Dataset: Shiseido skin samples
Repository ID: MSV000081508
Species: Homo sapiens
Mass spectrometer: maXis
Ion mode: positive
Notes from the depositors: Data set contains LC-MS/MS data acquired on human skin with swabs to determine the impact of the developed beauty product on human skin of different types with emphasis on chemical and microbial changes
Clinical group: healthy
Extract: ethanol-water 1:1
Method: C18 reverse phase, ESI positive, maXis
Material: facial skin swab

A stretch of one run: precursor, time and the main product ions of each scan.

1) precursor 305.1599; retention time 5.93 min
171.012/6; 172.179/13; 176.150/4; 231.064/12; 263.080/1; 305.156/100

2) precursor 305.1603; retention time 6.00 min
210.120/11; 216.887/11; 269.248/14; 285.277/6; 289.121/20; 305.157/100

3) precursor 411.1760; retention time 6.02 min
177.114/6; 224.142/6; 225.155/18; 241.146/18; 243.164/14; 259.156/8; 261.177/15; 269.179/11; 279.182/16; 305.202/15; 311.190/6; 313.214/7; 331.216/39; 332.221/8; 335.146/6; 347.204/6; 349.229/13; 389.976/7; 393.169/24; 394.165/8; 394.848/6; 411.175/100

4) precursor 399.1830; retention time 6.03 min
85.027/4; 107.085/5; 142.937/10; 225.154/3; 231.135/3; 261.179/5; 276.125/3; 301.219/5; 311.313/3; 313.181/4; 319.221/3; 323.237/7; 327.226/3; 338.103/3; 346.847/4; 369.153/5; 381.166/8; 388.264/6; 388.900/3; 397.252/4; 397.297/24; 399.181/100

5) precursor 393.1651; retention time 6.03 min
167.018/29; 176.152/22; 188.031/24; 209.171/33; 248.880/29; 261.052/21; 271.761/20; 274.889/24; 281.183/29; 286.951/23; 287.184/20; 297.238/100; 305.205/74; 307.214/18; 314.222/17; 331.216/67; 341.198/24; 349.225/87; 358.806/23; 377.193/44; 391.243/24; 393.159/30

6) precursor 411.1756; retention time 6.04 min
169.094/3; 225.151/6; 241.145/7; 243.163/5; 243.937/3; 259.159/6; 261.173/7; 287.190/6; 305.205/7; 311.184/6; 313.216/5; 331.212/29; 332.219/5; 349.229/9; 350.229/4; 377.333/3; 393.160/23; 393.218/3; 394.169/3; 399.163/3; 406.664/3; 411.173/100

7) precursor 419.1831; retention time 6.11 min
111.119/4; 175.088/5; 188.076/4; 192.965/5; 222.968/4; 277.007/7; 279.167/4; 282.008/3; 284.852/4; 285.046/5; 295.017/4; 320.288/5; 341.267/76; 342.269/5; 358.298/7; 365.148/5; 366.149/4; 367.142/4; 383.157/11; 401.167/12; 402.188/4; 419.180/100

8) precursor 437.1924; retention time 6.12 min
199.017/5; 223.981/4; 225.156/7; 277.001/8; 287.185/5; 295.016/4; 341.268/9; 357.232/9; 365.147/13; 366.145/5; 375.244/9; 376.243/5; 383.160/20; 401.160/9; 402.182/7; 419.177/95; 420.184/10; 422.174/6; 430.162/4; 434.995/5; 435.264/5; 437.189/100

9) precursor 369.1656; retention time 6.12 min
136.923/13; 172.947/8; 174.972/3; 175.155/8; 175.976/7; 190.930/5; 190.950/28; 203.063/5; 208.956/14; 238.947/2; 276.870/9; 287.181/4; 326.859/9; 333.171/12; 335.170/6; 344.894/5; 346.208/18; 353.183/6; 367.234/10; 369.163/100

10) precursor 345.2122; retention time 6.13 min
106.070/8; 119.088/10; 163.075/15; 164.081/12; 185.047/5; 239.126/9; 255.168/13; 267.226/5; 325.211/6; 327.195/38; 328.193/11; 328.286/2; 331.232/6; 343.252/8; 345.210/100

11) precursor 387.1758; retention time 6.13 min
139.108/10; 149.005/8; 172.941/16; 190.951/21; 208.966/8; 216.135/8; 268.177/7; 296.297/5; 308.875/5; 316.160/9; 333.141/10; 335.136/7; 349.180/7; 351.151/12; 351.211/7; 352.251/5; 356.184/7; 358.783/5; 369.164/100; 369.248/5; 370.162/8; 377.951/7

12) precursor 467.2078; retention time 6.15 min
89.058/4; 173.048/3; 198.967/15; 205.105/3; 210.119/3; 242.951/9; 266.897/3; 295.102/2; 311.088/3; 311.117/2; 355.078/21; 380.866/3; 385.294/100; 385.378/3; 386.298/19; 386.376/3; 387.302/4; 414.713/3; 451.257/3; 453.126/3; 465.248/2; 467.206/95

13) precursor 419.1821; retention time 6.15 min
142.938/10; 198.990/10; 207.070/11; 217.161/12; 254.998/10; 266.920/11; 285.223/9; 290.911/6; 319.078/11; 337.058/15; 341.269/42; 342.274/13; 350.860/6; 350.897/8; 351.099/11; 358.900/9; 391.195/9; 401.163/13; 401.283/8; 403.007/8; 417.243/15; 419.181/100

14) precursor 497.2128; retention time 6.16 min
162.988/5; 181.008/5; 192.948/5; 205.109/5; 210.956/4; 239.096/4; 241.108/3; 254.951/9; 257.106/5; 272.964/12; 275.115/26; 290.972/9; 293.129/38; 303.120/4; 305.068/4; 309.279/4; 323.083/11; 385.088/10; 386.086/4; 403.099/9; 479.198/4; 497.210/100

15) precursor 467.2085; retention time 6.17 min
196.086/2; 198.963/14; 227.205/3; 230.217/2; 240.116/2; 242.954/15; 253.151/2; 272.201/2; 300.899/2; 311.089/6; 312.092/6; 329.126/2; 355.081/29; 385.295/37; 385.404/2; 386.294/16; 387.305/2; 409.902/2; 419.172/3; 426.353/2; 447.229/2; 467.204/100

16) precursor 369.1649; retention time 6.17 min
95.096/27; 172.942/36; 190.955/35; 208.967/33; 278.095/17; 303.133/17; 321.293/33; 351.151/30; 367.213/45; 367.305/32; 369.160/100

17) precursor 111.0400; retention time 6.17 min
78.001/68; 79.019/100; 98.100/61; 106.034/65

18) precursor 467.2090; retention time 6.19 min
133.082/2; 185.079/2; 198.967/18; 234.149/2; 242.954/8; 243.957/2; 292.916/2; 303.188/2; 309.082/3; 309.282/4; 311.088/11; 312.089/2; 321.667/2; 329.102/4; 337.069/2; 355.082/17; 355.211/2; 356.081/5; 385.289/9; 391.844/4; 426.223/2; 467.205/100

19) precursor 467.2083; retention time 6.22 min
101.059/2; 135.116/2; 159.115/2; 173.075/2; 198.966/17; 199.129/2; 199.971/4; 224.942/3; 227.211/2; 231.052/3; 242.956/10; 271.131/2; 272.954/2; 311.097/11; 312.123/2; 331.689/3; 355.082/19; 379.160/2; 406.143/2; 410.859/2; 447.226/2; 467.206/100

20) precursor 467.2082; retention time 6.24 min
89.058/2; 141.960/2; 158.094/2; 166.091/2; 177.109/2; 198.964/15; 221.138/2; 227.195/5; 242.954/8; 243.955/2; 273.105/2; 299.265/1; 305.375/2; 311.087/13; 312.090/4; 313.090/2; 323.836/1; 355.078/16; 356.081/2; 378.169/2; 447.208/2; 467.206/100

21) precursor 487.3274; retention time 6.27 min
102.068/17; 104.082/11; 109.107/11; 117.090/13; 133.088/12; 155.103/12; 202.968/12; 236.162/15; 241.218/12; 242.231/11; 297.857/10; 303.924/11; 367.071/14; 372.228/12; 392.920/11; 403.218/14; 407.347/12; 432.154/21; 433.144/10; 445.220/12; 457.898/10; 487.322/100

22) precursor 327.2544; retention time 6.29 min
151.150/5; 161.112/5; 178.163/5; 208.872/4; 217.198/14; 220.926/5; 221.225/4; 259.858/3; 265.110/5; 269.258/7; 291.248/6; 307.167/6; 308.257/5; 320.696/4; 325.238/7; 325.373/3; 327.251/100

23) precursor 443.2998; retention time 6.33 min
93.069/2; 153.128/2; 180.959/3; 202.965/6; 220.975/15; 243.122/3; 301.183/3; 315.087/3; 321.106/2; 333.104/13; 397.865/2; 401.162/6; 402.178/3; 405.163/2; 415.887/2; 419.176/6; 419.836/2; 423.236/2; 424.180/3; 431.502/3; 436.783/3; 443.298/100

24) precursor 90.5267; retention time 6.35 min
88.022/100

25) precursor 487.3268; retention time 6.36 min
158.999/26; 177.116/23; 184.929/24; 207.051/29; 267.857/35; 292.898/21; 314.214/19; 321.123/38; 337.168/32; 337.676/26; 390.357/22; 415.253/21; 430.835/20; 442.158/40; 450.196/44; 450.826/19; 452.246/23; 457.737/26; 461.508/24; 473.008/19; 485.277/22; 487.324/100

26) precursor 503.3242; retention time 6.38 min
133.086/12; 134.095/11; 192.036/10; 230.073/11; 241.213/9; 249.217/10; 263.075/10; 265.255/13; 299.078/13; 331.215/10; 337.303/11; 340.376/9; 359.188/23; 361.187/10; 361.697/15; 386.890/11; 419.839/9; 481.257/12; 483.293/11; 493.818/10; 500.815/12; 503.320/100

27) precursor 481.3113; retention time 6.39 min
89.056/6; 111.152/6; 135.115/7; 166.092/5; 177.112/6; 205.200/5; 221.139/6; 247.124/6; 271.117/5; 329.186/9; 337.166/14; 338.179/7; 338.743/6; 380.196/6; 396.853/5; 405.300/7; 415.257/10; 437.232/7; 456.991/7; 479.203/8; 479.289/6; 481.305/100

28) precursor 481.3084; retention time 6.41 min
80.053/56; 102.065/52; 161.137/53; 195.122/36; 221.143/40; 225.935/36; 259.089/51; 261.217/38; 289.187/44; 292.856/42; 298.838/67; 316.226/35; 332.123/34; 333.207/54; 337.669/71; 349.886/41; 381.133/36; 413.218/31; 461.200/38; 461.244/31; 478.271/100; 479.296/52

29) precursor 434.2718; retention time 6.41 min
89.060/42; 118.088/31; 163.073/26; 195.126/22; 217.194/36; 241.049/30; 267.230/41; 275.024/47; 285.168/62; 293.143/100; 294.188/30; 311.177/31; 315.257/27; 324.938/34; 339.217/41; 350.174/58; 357.219/52; 407.189/24; 411.681/40; 417.199/26; 419.267/21; 432.205/21

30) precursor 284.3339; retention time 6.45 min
76.073/1; 123.118/1; 129.092/1; 135.116/1; 143.146/1; 165.197/1; 193.195/1; 211.151/1; 227.202/1; 247.072/1; 248.930/1; 251.086/1; 253.910/1; 255.217/1; 255.264/1; 266.263/1; 282.183/1; 284.331/100

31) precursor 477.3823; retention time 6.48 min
133.084/12; 159.118/13; 177.110/29; 189.111/13; 195.124/100; 196.128/46; 249.175/14; 257.258/17; 267.240/34; 302.199/20; 324.852/15; 328.195/20; 333.187/14; 341.192/16; 354.718/16; 388.463/20; 428.984/13; 447.261/11; 457.236/11; 463.222/14; 475.240/13; 475.305/33

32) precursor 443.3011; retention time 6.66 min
207.056/4; 207.177/3; 256.242/3; 258.953/3; 280.305/4; 307.275/3; 337.090/2; 339.184/3; 341.068/5; 375.243/4; 376.166/3; 379.317/2; 380.165/2; 383.188/4; 385.292/3; 400.325/3; 406.367/2; 425.727/3; 428.396/4; 428.844/6; 433.016/3; 443.299/100

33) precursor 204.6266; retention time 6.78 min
101.058/17; 110.121/16; 112.988/21; 119.005/20; 120.008/20; 121.106/26; 123.119/22; 131.000/72; 134.129/5; 135.116/14; 137.137/17; 149.014/78; 163.152/16; 167.023/100; 169.160/12; 185.034/12; 193.116/19; 202.124/45; 202.215/5

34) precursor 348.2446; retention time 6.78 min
97.066/19; 112.119/15; 133.084/24; 135.113/19; 177.164/23; 193.115/18; 213.116/15; 219.215/31; 223.047/29; 230.140/21; 231.189/17; 237.223/37; 238.228/25; 293.183/54; 293.234/17; 311.190/100; 311.254/17; 312.190/31; 315.184/26; 329.203/27; 329.271/36; 331.208/25

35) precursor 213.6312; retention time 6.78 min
95.085/40; 99.901/6; 131.005/31; 136.120/24; 149.013/100; 149.141/27; 167.022/70; 169.156/32; 171.037/19; 193.115/32; 202.124/31; 202.237/17

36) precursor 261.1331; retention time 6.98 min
206.863/2; 234.934/10; 239.053/6; 261.133/100

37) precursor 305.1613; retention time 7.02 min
102.973/9; 112.987/9; 220.032/12; 243.122/10; 245.082/11; 285.286/13; 288.348/6; 305.161/100

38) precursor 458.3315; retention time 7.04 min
89.062/23; 95.083/28; 164.079/20; 165.092/26; 175.110/23; 178.117/29; 179.107/23; 184.128/22; 185.134/21; 219.124/28; 239.155/26; 252.152/28; 264.124/21; 266.114/29; 270.177/25; 283.282/25; 326.173/39; 334.355/24; 437.201/28; 447.263/25; 456.337/93; 458.329/100

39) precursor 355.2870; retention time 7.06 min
96.087/41; 107.087/29; 119.084/10; 123.115/21; 123.131/28; 133.033/33; 149.104/63; 150.101/38; 165.162/26; 179.174/33; 245.231/86; 246.233/32; 263.237/100; 265.242/20; 294.175/25; 331.205/26; 331.303/59; 337.272/16; 353.268/17

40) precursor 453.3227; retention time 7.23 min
151.070/3; 153.095/2; 203.178/1; 239.160/5; 240.117/3; 243.996/2; 247.248/1; 304.251/2; 311.280/1; 313.277/2; 334.883/2; 368.269/2; 373.878/2; 408.744/2; 433.327/2; 433.357/1; 435.207/1; 435.383/3; 436.359/2; 451.265/3; 451.308/6; 453.320/100

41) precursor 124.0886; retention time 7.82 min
123.096/9; 124.047/4; 124.087/100

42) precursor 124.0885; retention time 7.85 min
122.059/5; 124.088/100

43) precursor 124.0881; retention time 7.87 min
123.084/10; 123.967/4; 124.088/100; 124.585/2

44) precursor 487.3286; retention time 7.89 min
89.051/6; 111.122/6; 177.107/5; 215.070/6; 230.161/4; 350.183/4; 351.208/8; 357.756/7; 409.172/4; 412.715/7; 412.740/5; 418.364/4; 437.230/4; 445.083/4; 457.343/6; 482.262/5; 485.121/8; 485.382/100; 487.332/21

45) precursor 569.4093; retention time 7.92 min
89.059/4; 115.960/3; 133.091/3; 155.183/2; 177.112/2; 178.115/2; 265.166/2; 300.880/2; 311.291/10; 312.298/3; 313.314/2; 327.195/2; 357.327/2; 440.291/2; 467.211/2; 490.382/2; 529.232/3; 549.430/3; 550.441/2; 551.459/8; 552.460/6; 569.402/100

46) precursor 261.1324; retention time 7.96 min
233.141/4; 236.898/4; 238.915/4; 244.138/4; 247.910/5; 256.883/4; 259.207/4; 261.134/100

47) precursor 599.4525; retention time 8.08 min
89.059/3; 255.095/4; 281.243/2; 298.281/4; 326.259/3; 377.217/2; 382.834/2; 418.704/2; 430.907/3; 463.243/3; 484.254/3; 510.467/2; 526.703/2; 539.734/2; 555.425/2; 564.512/2; 567.321/3; 569.309/4; 581.717/4; 596.378/3; 597.386/2; 599.450/100

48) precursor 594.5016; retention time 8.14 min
133.077/14; 151.100/17; 153.993/12; 177.117/10; 178.117/12; 265.234/10; 269.252/9; 311.295/100; 312.295/24; 326.844/11; 339.322/8; 415.247/10; 423.327/12; 443.380/11; 517.391/8; 547.661/8; 570.431/9; 577.454/20; 578.472/8; 590.885/12; 590.923/13; 592.305/8

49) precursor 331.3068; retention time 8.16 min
95.014/29; 131.071/31; 156.978/16; 162.905/30; 252.823/32; 270.849/24; 313.296/92; 314.288/16; 329.200/21; 329.349/16; 331.303/100

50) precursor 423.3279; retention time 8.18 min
115.966/36; 153.055/31; 157.014/29; 158.998/28; 177.006/27; 179.026/25; 199.024/38; 203.019/21; 214.050/31; 215.072/29; 217.035/27; 297.084/26; 304.119/37; 308.901/36; 359.205/29; 377.218/31; 377.382/25; 379.218/31; 395.232/100; 397.231/59; 400.233/53; 421.329/46

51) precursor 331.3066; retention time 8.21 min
77.005/17; 77.014/15; 79.023/18; 93.037/22; 133.083/17; 213.010/12; 236.880/14; 241.129/22; 259.861/7; 284.808/17; 294.267/11; 306.863/6; 313.284/8; 314.340/6; 329.177/18; 331.306/100

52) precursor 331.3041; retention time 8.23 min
75.026/17; 111.118/13; 116.060/17; 117.026/7; 117.077/19; 121.069/18; 131.090/13; 183.166/18; 200.852/15; 245.125/18; 275.107/11; 284.816/11; 298.198/19; 313.208/12; 313.289/8; 314.304/14; 326.198/2; 331.305/100

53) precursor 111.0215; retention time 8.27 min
85.930/35; 97.012/38; 100.012/100; 101.077/13; 107.012/45; 109.016/85

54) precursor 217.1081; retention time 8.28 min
109.103/13; 199.112/16; 217.105/100

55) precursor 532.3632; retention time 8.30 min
117.088/10; 133.082/10; 184.895/10; 201.161/11; 208.944/12; 247.077/9; 265.170/11; 271.152/8; 298.026/6; 303.138/7; 351.827/8; 363.281/7; 373.198/12; 394.784/7; 422.845/9; 465.730/6; 469.380/7; 483.742/5; 487.105/7; 488.683/7; 529.871/15; 532.358/100

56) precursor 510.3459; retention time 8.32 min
89.063/13; 162.977/16; 248.878/14; 283.167/11; 330.249/11; 339.250/13; 342.337/9; 372.809/10; 373.707/12; 423.252/13; 423.997/14; 451.344/14; 451.707/11; 468.698/14; 473.419/10; 486.333/9; 488.107/10; 499.355/12; 500.365/10; 507.806/10; 507.860/11; 510.344/100

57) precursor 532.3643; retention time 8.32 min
184.887/24; 341.347/26; 344.814/12; 391.182/29; 396.233/17; 455.332/18; 464.670/11; 466.154/23; 482.493/24; 499.267/18; 521.360/27; 532.359/100

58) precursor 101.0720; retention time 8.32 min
101.070/100; 101.107/25

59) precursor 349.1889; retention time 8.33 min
194.094/15; 242.188/21; 249.032/14; 303.122/4; 324.909/17; 332.295/4; 349.185/100

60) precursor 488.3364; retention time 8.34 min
80.950/55; 89.058/100; 133.087/49; 152.083/41; 178.112/35; 183.213/39; 221.140/40; 233.117/63; 261.133/25; 346.788/30; 358.199/34; 358.282/55; 382.757/34; 402.758/61; 417.254/20; 437.242/41; 445.335/55; 467.105/27; 473.319/97; 482.264/30; 484.258/63; 486.351/37
